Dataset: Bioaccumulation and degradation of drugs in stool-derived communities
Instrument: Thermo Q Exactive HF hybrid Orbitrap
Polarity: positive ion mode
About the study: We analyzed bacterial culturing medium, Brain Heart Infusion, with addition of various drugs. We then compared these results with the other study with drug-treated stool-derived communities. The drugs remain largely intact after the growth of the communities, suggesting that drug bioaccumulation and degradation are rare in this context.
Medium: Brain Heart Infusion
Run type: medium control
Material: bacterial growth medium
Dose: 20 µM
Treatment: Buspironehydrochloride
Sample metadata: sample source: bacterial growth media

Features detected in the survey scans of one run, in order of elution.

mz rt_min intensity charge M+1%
200.9958 0.79 1.3e6 - -
97.9691 0.79 1.2e6 - -
255.1340 0.79 1.0e6 - -
317.0302 0.79 9.4e5 - -
287.8889 0.79 8.5e5 - -
291.1342 0.79 8.2e5 - -
269.1132 0.79 7.2e5 - -
455.2866 0.79 6.7e5 - -
184.0968 0.79 6.6e5 - -
284.1968 0.79 6.1e5 - -
201.9910 0.79 5.7e5 - -
280.1810 0.79 5.3e5 - -
246.1336 0.79 4.7e5 - -
473.1160 0.79 4.3e5 - -
305.8994 0.79 4.3e5 - -
378.2009 0.79 4.2e5 - -
171.1129 0.79 4.1e5 - -
207.1241 0.79 3.9e5 - -
270.1812 0.79 3.6e5 - -
351.1556 0.79 3.4e5 - -
217.1335 0.79 3.2e5 - -
257.1496 0.80 2.3e6 1 11
180.9898 0.80 1.7e6 - -
192.0767 0.80 5.1e5 - -
88.0761 0.80 4.4e5 - -
112.0759 0.80 3.9e5 - -
319.1398 0.80 3.8e5 - -
198.0737 0.80 3.8e5 - -
344.2180 0.80 2.6e6 1 20
130.0864 0.80 2.4e6 - -
197.1730 0.80 2.4e6 - -
204.1231 0.80 2.0e6 - -
197.0922 0.80 1.7e6 - -
168.1132 0.80 1.7e6 - -
336.1894 0.80 1.3e6 - -
271.1652 0.80 1.3e6 - -
321.0694 0.80 1.3e6 - -
441.2709 0.80 1.0e6 - -
280.0430 0.80 9.7e5 - -
211.1264 0.80 9.7e5 1 22
234.1336 0.80 9.4e5 - -
210.1125 0.80 8.4e5 - -
238.1074 0.80 8.0e5 - -
268.1656 0.80 7.5e5 - -
425.9730 0.80 7.5e5 - -
279.1327 0.80 7.1e5 - -
168.0656 0.80 6.5e5 - -
194.1037 0.80 6.4e5 - -
252.1343 0.80 5.5e5 - -
187.1077 0.80 5.3e5 - -
109.0225 0.80 4.7e5 - -
241.1182 0.80 4.5e5 - -
237.1344 0.80 4.2e5 - -
274.2740 0.80 3.9e5 - -
214.1067 0.80 3.6e5 - -
136.0758 0.80 3.6e5 - -
255.1702 0.80 3.6e5 - -
200.0854 0.80 3.4e5 - -
284.1604 0.80 3.4e5 - -
330.9163 0.80 3.3e5 - -
303.1547 0.80 3.3e5 - -
98.5123 0.81 3.0e6 - -
157.0971 0.81 2.9e6 - -
110.0651 0.81 2.1e6 - -
245.1497 0.81 1.7e6 1 16
437.1161 0.81 1.5e6 1 23
493.2656 0.81 1.0e6 - -
107.0705 0.81 9.1e5 - -
192.0689 0.81 7.6e5 - -
396.2127 0.81 6.1e5 - -
267.1324 0.81 5.2e5 - -
327.1341 0.81 4.9e5 - -
277.1212 0.81 4.8e5 - -
236.0528 0.81 4.6e5 - -
230.1024 0.81 4.4e5 - -
153.1022 0.81 4.4e5 - -
254.1499 0.81 4.4e5 - -
268.1290 0.81 4.1e5 - -
178.0862 0.81 3.8e5 - -
144.0656 0.81 3.7e5 - -
123.0967 0.82 4.1e5 - -
464.1273 0.82 3.7e5 - -
661.1143 0.82 3.4e5 - -
478.1429 0.82 3.3e5 - -
433.2422 0.82 1.0e6 - -
129.0659 0.82 7.8e5 - -
113.0347 0.82 7.6e5 - -
299.0324 0.83 1.8e6 - -
266.1652 0.83 1.5e6 - -
423.1019 0.83 1.4e6 - -
257.1648 0.83 1.4e6 - -
115.0868 0.83 8.1e5 - -
294.0533 0.83 7.1e5 - -
139.9634 0.83 6.2e5 - -
79.0354 0.83 5.6e5 - -
387.0881 0.83 5.1e5 - -
152.1434 0.83 4.8e5 - -
143.9591 0.84 4.2e5 - -
110.0203 0.84 4.4e6 - -
384.1213 0.84 6.5e5 - -
300.1918 0.84 3.3e5 - -
96.8131 0.85 3.5e6 - -
96.8150 0.85 2.6e6 - -
197.1107 0.85 2.5e6 - -
193.6311 0.85 2.5e6 2 29
384.1363 0.85 2.3e6 - -
466.1402 0.85 1.2e6 - -
480.1538 0.85 9.0e5 - -
224.0117 0.85 8.9e5 - -
340.0593 0.85 8.6e5 - -
122.0714 0.85 6.3e5 - -
389.4040 0.85 5.7e5 - -
141.1023 0.85 5.1e5 - -
369.0854 0.85 4.8e5 - -
226.0121 0.85 4.5e5 - -
328.0586 0.86 1.3e6 - -
326.0437 0.86 9.6e5 - -
74.5246 0.86 5.8e5 - -
92.0373 0.86 5.1e5 - -
333.2294 0.86 4.9e5 - -
97.0643 0.86 4.4e5 - -
398.0211 0.86 1.1e6 - -
509.1802 0.86 9.2e5 - -
250.1162 0.87 3.9e6 - -
60.0449 0.87 3.8e6 - -
323.0802 0.87 1.7e6 - -
252.1495 0.87 1.6e6 - -
285.0166 0.87 1.3e6 - -
105.0702 0.87 8.4e5 - -
74.5233 0.87 8.0e5 - -
280.0376 0.87 6.3e5 - -
140.9957 0.87 5.8e5 - -
89.5072 0.87 4.2e5 - -
245.0955 0.88 7.9e5 - -
209.1284 0.88 5.2e5 - -
305.1133 0.88 4.1e5 - -
136.0618 0.88 3.8e6 - -
99.0556 0.88 1.6e6 - -
116.1436 0.88 1.4e6 - -
170.0811 0.89 1.3e6 - -
233.1033 0.89 7.3e5 - -
254.1498 0.89 5.1e5 - -
337.1388 0.89 3.7e5 - -
386.3510 0.89 3.2e5 - -
177.1386 0.90 1.1e6 - -
539.2388 0.90 8.9e5 - -
455.2614 0.90 6.5e5 - -
127.0504 0.90 5.8e5 - -
239.1374 0.90 3.9e5 - -
375.0666 0.90 3.5e5 - -
243.1485 0.90 3.9e6 - -
114.0552 0.90 2.5e6 - -
524.1805 0.90 1.1e6 - -
323.1263 0.90 3.6e5 - -
238.1075 0.90 3.3e5 - -
386.4026 0.91 1.4e6 - -
131.0816 0.91 1.3e6 - -
274.1187 0.91 6.9e5 - -
171.0764 0.91 4.4e5 - -
279.1337 0.91 4.3e5 - -
88.0761 0.91 4.2e5 - -
338.0795 0.92 2.9e6 - -
183.0952 0.92 2.7e6 - -
470.2618 0.92 1.3e6 - -
249.1346 0.92 9.4e5 - -
539.1795 0.92 7.5e5 - -
469.2778 0.92 5.2e5 - -
284.1005 0.92 4.9e5 - -
228.1958 0.92 3.8e5 - -
201.9910 0.92 1.1e6 - -
245.0921 0.92 8.5e5 - -
379.1069 0.92 8.0e5 - -
238.1186 0.92 7.2e5 - -
196.1083 0.92 4.4e5 - -
487.2586 0.92 4.0e5 - -
153.0634 0.92 4.0e5 - -
226.0121 0.92 3.3e5 - -
61.0402 0.93 4.5e6 - -
165.1388 0.93 1.9e6 - -
282.1195 0.93 1.8e6 - -
238.1338 0.93 1.6e6 - -
210.1143 0.93 1.0e6 - -
215.0697 0.93 7.9e5 - -
279.1594 0.93 6.4e5 - -
223.1804 0.93 6.2e5 - -
328.1769 0.93 4.6e5 - -
314.1468 0.93 3.6e5 - -
160.9645 0.93 3.4e5 - -
91.0546 0.93 3.3e5 - -
386.3945 0.94 3.3e6 1 25
386.1230 0.94 1.9e6 - -
96.8152 0.94 1.6e6 - -
103.1314 0.94 7.9e5 - -
538.1960 0.94 7.6e5 - -
199.0868 0.94 6.7e5 - -
266.0516 0.94 5.9e5 - -
144.0809 0.94 4.9e5 - -
205.0903 0.94 3.5e5 - -
386.3179 0.94 7.6e5 - -
386.1842 0.94 4.6e5 - -
337.0962 0.94 4.1e5 - -
386.1092 0.95 2.1e6 - -
385.2455 0.95 4.7e5 - -
299.0324 0.95 4.7e5 - -
270.0949 0.95 4.7e5 - -
109.0226 0.95 3.3e5 - -
204.0867 0.96 3.5e6 - -
124.0393 0.96 1.6e6 - -
342.0750 0.96 8.0e5 - -
227.1389 0.96 6.7e5 - -
175.1230 0.96 6.2e5 - -
221.1151 0.96 3.6e5 - -
261.1269 0.96 3.6e6 1 11
226.0685 0.96 1.7e6 - -
259.1652 0.96 1.2e6 - -
285.0168 0.96 8.2e5 - -
271.1654 0.96 6.0e5 - -
79.0094 0.96 5.3e5 - -
387.1244 0.96 5.1e5 - -
485.2765 0.96 4.9e5 - -
280.0381 0.96 4.8e5 - -
449.2162 0.96 4.8e5 - -
236.1757 0.96 4.1e5 - -
294.1182 0.97 2.7e6 1 15
182.0812 0.97 2.0e6 1 16
192.0879 0.97 8.7e5 - -
326.0437 0.97 5.2e5 - -
483.2426 0.97 5.2e5 - -
200.1395 0.97 4.6e5 - -
168.0656 0.97 4.0e5 - -
116.0708 0.98 2.7e6 - -
209.1648 0.98 1.5e6 - -
202.1074 0.98 7.1e5 - -
162.0761 0.98 5.2e5 - -
258.0739 0.98 5.1e5 - -
516.1632 0.98 4.7e5 - -
136.0216 0.98 3.6e5 - -
249.1235 0.98 8.8e5 - -
315.0636 0.98 8.6e5 - -
515.1799 0.98 7.6e5 - -
493.1482 0.98 3.5e5 - -
204.1231 0.99 3.5e6 1 10
280.1058 0.99 1.9e6 - -
505.2749 0.99 1.2e6 - -
129.0660 0.99 8.1e5 - -
483.2932 0.99 6.7e5 - -
265.1177 0.99 6.2e5 - -
100.0396 0.99 5.7e5 - -
265.0006 0.99 5.5e5 - -
283.1087 0.99 5.4e5 - -
81.0174 1.00 4.5e6 - -
86.0968 1.00 4.1e6 - -
197.1285 1.00 2.4e6 1 18
85.0400 1.00 1.2e6 - -
151.0424 1.00 7.6e5 - -
133.0319 1.00 6.4e5 - -
107.0606 1.00 4.8e5 - -
164.0741 1.00 4.3e5 - -
121.0762 1.00 3.4e5 - -
190.1074 1.00 2.6e6 1 9
414.0961 1.00 8.9e5 - -
163.0866 1.00 8.2e5 - -
60.5368 1.00 7.3e5 - -
223.1442 1.00 6.2e5 - -
60.5378 1.00 5.4e5 - -
287.2079 1.00 4.2e5 - -
368.1584 1.00 3.7e5 - -
169.0794 1.01 2.5e6 - -
433.2422 1.01 2.3e6 1 22
113.9639 1.01 1.5e6 - -
300.1919 1.01 1.3e6 - -
224.1182 1.01 1.3e6 - -
205.0642 1.01 1.2e6 - -
269.1496 1.01 9.4e5 - -
144.1019 1.01 8.7e5 - -
291.9936 1.01 6.7e5 - -
165.1023 1.01 6.5e5 - -
268.1180 1.01 6.0e5 - -
378.2008 1.01 5.9e5 - -
345.0382 1.01 5.3e5 - -
144.1383 1.01 4.4e5 - -
470.1700 1.01 4.1e5 - -
398.0645 1.02 1.3e6 1 28
157.0972 1.02 1.1e6 - -
386.0645 1.02 8.1e5 - -
371.0537 1.02 6.0e5 - -
413.1120 1.02 5.8e5 - -
233.0591 1.02 5.3e5 - -
173.0921 1.02 5.1e5 - -
255.0063 1.03 4.4e6 1 10
356.2181 1.03 4.0e6 1 19
154.9903 1.03 1.7e6 - -
228.1235 1.03 7.1e5 - -
154.1590 1.03 5.9e5 - -
279.1336 1.03 4.2e5 - -
148.0605 1.03 3.5e5 - -
213.9797 1.03 2.9e6 - -
257.1496 1.03 2.4e6 1 14
140.0706 1.03 2.3e6 - -
129.1023 1.03 2.2e6 1 11
352.1843 1.03 1.8e6 1 18
357.0379 1.03 1.6e6 1 19
259.1076 1.03 1.3e6 1 16
277.1379 1.03 1.2e6 - -
265.1911 1.03 1.1e6 - -
231.9903 1.03 8.8e5 - -
144.0656 1.03 8.0e5 - -
174.0761 1.03 6.6e5 - -
273.0168 1.03 5.4e5 - -
146.0812 1.03 4.2e5 - -
246.1530 1.03 4.0e5 - -
267.1337 1.03 3.8e5 - -
192.1383 1.03 3.3e5 - -
81.0174 1.04 4.1e6 - -
298.1162 1.04 1.3e6 1 18
200.0917 1.04 1.2e6 - -
455.1225 1.04 4.4e5 - -
390.2024 1.04 3.5e5 - -
218.1024 1.04 3.3e5 - -
146.1176 1.05 2.6e6 - -
277.1183 1.05 1.9e6 1 18
345.1658 1.05 9.5e5 - -
223.1077 1.05 6.7e5 - -
205.0972 1.05 3.8e5 - -
142.0863 1.05 3.3e5 - -
197.0923 1.06 3.5e6 1 9
449.2370 1.06 2.0e6 1 24
231.1339 1.06 1.8e6 - -
154.0863 1.06 1.8e6 - -
139.0502 1.06 1.4e6 - -
184.0969 1.06 1.3e6 - -
128.1071 1.06 1.0e6 - -
289.1757 1.06 9.4e5 - -
236.1006 1.06 9.2e5 - -
212.1281 1.06 8.2e5 - -
228.0867 1.06 7.9e5 - -
274.1761 1.06 7.7e5 - -
243.1128 1.06 6.3e5 - -
141.0852 1.06 5.6e5 - -
299.1602 1.06 4.9e5 - -
230.1371 1.06 4.6e5 - -
239.1008 1.06 4.2e5 - -
465.2112 1.06 4.2e5 - -
291.1339 1.06 3.9e5 - -
127.0868 1.06 3.7e5 - -
277.0853 1.06 3.6e5 - -
441.2709 1.07 9.3e5 1 24
188.0918 1.07 7.2e5 - -
217.1183 1.07 7.2e5 - -
465.1068 1.07 5.4e5 - -
473.2605 1.07 5.2e5 - -
198.0759 1.07 4.5e5 - -
128.0707 1.07 4.2e5 - -
322.0485 1.07 3.4e6 1 13
74.0969 1.07 2.8e6 - -
283.1291 1.07 4.8e5 - -
522.1648 1.07 4.1e5 - -
252.1343 1.07 4.0e5 - -
245.1496 1.08 2.5e6 - -
440.2143 1.08 1.3e6 1 17
362.1922 1.08 3.5e5 - -
453.1981 1.09 3.8e6 1 19
249.0846 1.09 1.4e6 - -
507.1176 1.09 1.3e6 1 31
229.0642 1.09 8.2e5 - -
363.0751 1.09 7.5e5 - -
84.0448 1.09 6.9e5 - -
158.1288 1.09 6.8e5 - -
541.1048 1.09 5.8e5 - -
268.0728 1.09 5.6e5 - -
197.0380 1.09 4.8e5 - -
154.0499 1.09 4.0e5 - -
472.1864 1.09 3.9e5 - -
281.1073 1.09 3.8e5 - -
97.0400 1.09 3.4e5 - -
186.1237 1.09 2.3e6 1 15
222.0795 1.09 5.5e5 - -
183.0765 1.09 3.3e5 - -
163.1230 1.10 3.2e6 1 12
229.1332 1.10 3.0e6 - -
126.0551 1.10 1.9e6 - -
258.1336 1.10 6.5e5 - -
240.1343 1.10 4.7e5 - -
241.1182 1.10 4.3e5 - -
185.0710 1.10 4.2e5 - -
217.1336 1.10 3.7e5 - -
299.1755 1.10 3.6e5 - -
196.0970 1.10 3.3e5 - -
198.1238 1.11 3.6e6 1 10
261.0904 1.11 3.0e6 1 13
460.1804 1.11 7.8e5 - -
214.1072 1.11 7.0e5 - -
355.1863 1.11 3.9e5 - -
648.3271 1.11 3.7e5 1 34
438.1984 1.11 2.7e6 1 24
492.1179 1.11 7.5e5 - -
232.0829 1.11 7.0e5 - -
526.1055 1.11 6.8e5 - -
356.0362 1.11 6.5e5 - -
72.0449 1.12 3.7e5 - -
